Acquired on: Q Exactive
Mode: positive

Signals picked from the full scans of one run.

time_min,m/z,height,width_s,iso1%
19.00,564.838,1.0e5,14,-
19.00,144.923,9.2e4,12,-
19.00,132.066,7.0e4,72,-
19.00,101.071,5.4e4,51,-
19.00,184.073,4.4e4,68,-
19.00,398.846,4.0e4,9,-
19.00,130.050,3.9e4,72,-
19.03,224.912,2.8e5,12,-
19.03,312.892,2.8e5,12,-
19.03,478.794,2.0e5,9,-
19.03,228.910,1.4e5,15,-
19.03,434.830,1.3e5,9,-
19.03,584.758,1.1e5,8,-
19.03,496.831,1.1e5,9,-
19.03,518.787,9.9e4,9,-
19.03,558.831,7.4e4,8,-
19.03,646.759,7.2e4,6,-
19.03,194.118,6.8e4,68,-
19.03,686.775,6.7e4,9,-
19.03,580.813,6.6e4,8,-
19.03,624.775,6.4e4,8,-
19.03,602.794,5.8e4,8,-
19.03,374.827,5.2e4,11,-
19.03,690.721,4.6e4,8,-
19.03,562.776,4.5e4,9,-
19.03,668.741,4.3e4,8,-
19.03,752.721,4.0e4,6,-
19.06,372.829,4.1e5,9,-
19.06,149.023,3.4e5,100,-
19.06,412.822,3.0e5,9,-
19.06,350.847,2.7e5,11,-
19.06,144.922,1.2e5,14,-
19.06,456.812,1.0e5,11,-
19.06,518.812,8.5e4,9,-
19.06,412.848,7.7e4,12,-
19.06,144.932,7.4e4,12,-
19.06,600.732,6.9e4,8,-
19.06,702.749,6.7e4,6,-
19.06,664.794,6.6e4,6,-
19.06,540.795,5.4e4,11,-
19.06,662.732,5.1e4,8,-
19.06,284.876,4.4e4,14,-
19.06,352.845,4.2e4,8,-
19.08,428.796,1.8e5,11,-
19.08,96.928,1.6e5,6,-
19.08,494.768,1.5e5,9,-
19.08,328.865,1.4e5,12,-
19.08,308.856,1.2e5,11,-
19.08,472.786,8.3e4,11,-
19.08,240.886,6.6e4,15,-
19.08,574.804,6.4e4,11,-
19.08,160.893,6.0e4,20,-
19.08,534.761,5.9e4,9,-
19.08,534.786,5.3e4,11,-
19.08,616.705,5.3e4,12,-
19.08,550.735,5.2e4,6,-
19.08,680.767,5.0e4,8,-
19.08,144.973,4.9e4,15,-
19.08,618.768,4.8e4,8,-
19.08,175.090,4.5e4,68,-
19.08,202.918,4.4e4,11,-
19.08,556.768,4.0e4,9,-
19.11,388.803,2.6e5,11,-
19.11,510.742,1.1e5,11,-
19.11,450.804,8.4e4,11,-
19.11,512.805,7.9e4,12,-
19.11,390.801,5.5e4,12,-
19.11,596.786,4.6e4,11,-
19.11,634.742,4.5e4,9,-
19.11,632.679,4.2e4,8,-
19.11,718.724,4.1e4,8,-
19.11,512.740,3.9e4,9,-
19.13,444.770,1.2e5,11,-
19.13,324.829,1.2e5,14,-
19.13,612.760,6.6e4,11,-
19.13,488.760,6.0e4,11,-
19.13,734.698,5.3e4,8,-
19.13,550.761,5.3e4,11,-
19.13,160.955,4.6e4,20,-
19.13,650.716,4.5e4,11,-
19.16,366.821,2.0e5,12,-
19.16,404.777,1.8e5,15,-
19.16,80.954,1.7e5,23,-
19.16,428.821,9.4e4,14,-
19.16,628.734,8.8e4,12,-
19.16,526.716,8.7e4,11,-
19.16,528.779,8.5e4,14,-
19.16,590.779,7.7e4,12,-
19.16,406.775,6.9e4,11,-
19.16,160.907,6.6e4,26,-
19.16,750.670,5.8e4,11,-
19.16,368.819,4.4e4,11,-
19.16,688.671,3.9e4,11,-
19.18,382.795,2.5e5,17,-
19.18,344.839,1.6e5,17,-
19.18,244.883,1.2e5,15,-
19.18,444.796,1.2e5,20,-
19.18,340.803,1.0e5,19,-
19.18,606.753,8.9e4,36,-
19.18,542.690,8.8e4,15,-
19.18,164.898,7.7e4,22,-
19.18,384.793,7.6e4,17,-
19.18,251.185,6.6e4,71,-
19.18,566.734,5.6e4,12,-
19.18,728.690,5.5e4,15,-
19.18,766.645,5.0e4,36,-
19.18,446.794,4.5e4,15,-
19.18,241.154,4.1e4,69,-
19.18,346.837,3.9e4,18,-
19.21,338.806,3.8e5,20,-
19.21,160.896,8.9e4,12,-
19.21,482.752,8.2e4,26,-
19.21,466.778,7.5e4,15,-
19.21,422.749,6.6e4,17,-
19.21,504.734,6.3e4,15,-
19.21,156.946,4.0e4,46,-
19.21,666.690,4.0e4,12,-
19.23,260.857,3.4e5,20,-
19.23,420.751,1.5e5,36,-
19.23,544.753,9.6e4,26,-
19.23,460.744,8.0e4,17,-
19.23,520.709,6.9e4,25,-
19.23,476.718,6.3e4,32,-
19.23,213.160,5.2e4,69,-
19.23,522.771,4.2e4,31,-
19.23,646.706,4.0e4,25,-
19.23,866.601,3.9e4,31,-
19.26,354.779,3.0e5,25,-
19.26,360.813,2.0e5,25,-
19.26,460.770,1.4e5,26,-
19.26,356.777,1.0e5,25,-
19.26,560.726,9.3e4,28,-
19.26,176.867,8.6e4,17,-
19.26,400.767,7.9e4,25,-
19.26,262.855,6.8e4,22,-
19.26,322.857,6.7e4,23,-
19.26,582.708,6.6e4,29,-
19.26,558.663,6.3e4,29,-
19.26,362.811,6.1e4,23,-
19.26,462.768,5.6e4,28,-
19.26,562.724,5.5e4,25,-
19.26,393.290,5.4e4,72,-
19.26,682.663,5.2e4,26,-
19.26,99.055,3.9e4,71,-
19.29,180.872,1.7e5,23,-
19.29,234.840,1.3e5,19,-
19.29,436.725,1.0e5,29,-
19.29,622.726,1.0e5,26,-
19.29,644.708,7.5e4,28,-
19.29,782.619,5.9e4,28,24
19.29,624.724,4.6e4,26,-
19.31,138.920,1.4e5,25,-
19.31,176.883,7.2e4,14,-
19.31,744.664,6.1e4,31,29
19.31,176.813,3.9e4,23,-
19.34,276.831,4.3e5,20,-
19.34,232.842,3.9e5,22,-
19.34,250.051,2.4e5,43,10
19.34,376.787,2.4e5,22,-
19.34,398.769,2.1e5,25,-
19.34,278.829,1.2e5,22,-
19.34,414.743,1.2e5,23,-
19.34,476.744,9.9e4,23,-
19.34,378.785,9.1e4,20,-
19.34,338.831,7.3e4,23,-
19.34,176.882,7.2e4,11,-
19.34,429.240,6.0e4,31,-
19.34,372.751,5.8e4,23,-
19.34,438.723,5.0e4,25,-
19.34,438.788,4.9e4,22,-
19.34,536.683,4.7e4,29,-
19.34,478.742,4.7e4,20,-
19.34,452.699,4.4e4,20,-
19.34,698.637,4.2e4,25,35
19.34,798.593,3.9e4,22,-
19.36,498.726,7.3e4,28,-
19.36,760.637,7.3e4,25,-
19.36,638.700,7.2e4,20,-
19.36,598.682,5.7e4,23,-
19.36,676.654,4.2e4,19,-
19.36,492.692,4.0e4,28,-
19.36,163.039,3.9e4,69,-
19.36,302.809,3.9e4,23,-
19.36,574.637,3.9e4,23,-
19.39,370.753,1.2e5,20,-
19.39,660.682,9.3e4,23,25
19.39,195.123,6.7e4,74,-
19.39,576.700,5.0e4,25,-
19.41,172.919,5.4e4,34,-
19.41,416.741,4.8e4,22,-
19.44,208.154,4.2e4,69,-
19.44,254.865,4.1e4,28,-
19.47,217.107,5.9e4,69,-
19.47,202.180,4.7e4,74,-
19.49,329.005,9.6e4,78,-
19.75,239.139,1.3e5,62,-
19.75,279.159,9.8e4,83,19
19.75,104.071,7.1e4,78,-
19.75,388.803,7.0e4,20,-
19.78,172.133,1.4e5,80,-
19.78,276.195,1.4e5,75,27
19.78,228.196,1.3e5,71,-
19.78,244.191,6.3e4,63,-
19.78,119.040,4.1e4,39,-
19.78,510.742,4.1e4,16,-
19.80,139.018,4.5e4,40,-
19.83,123.040,1.5e5,65,-
19.83,218.891,4.8e4,22,-
19.83,428.796,4.2e4,17,-
19.85,350.848,4.8e4,17,-
19.85,268.863,4.3e4,23,-
19.91,306.858,1.4e5,19,-
19.93,372.829,5.6e4,17,-
19.93,334.874,3.9e4,12,-
19.96,250.891,2.0e5,14,-
19.96,184.920,1.5e5,19,-
19.96,202.918,6.3e4,14,-
19.96,412.822,4.4e4,14,-
19.98,290.884,9.5e4,12,-
19.98,168.946,7.9e4,11,-
19.98,274.910,4.0e4,9,-
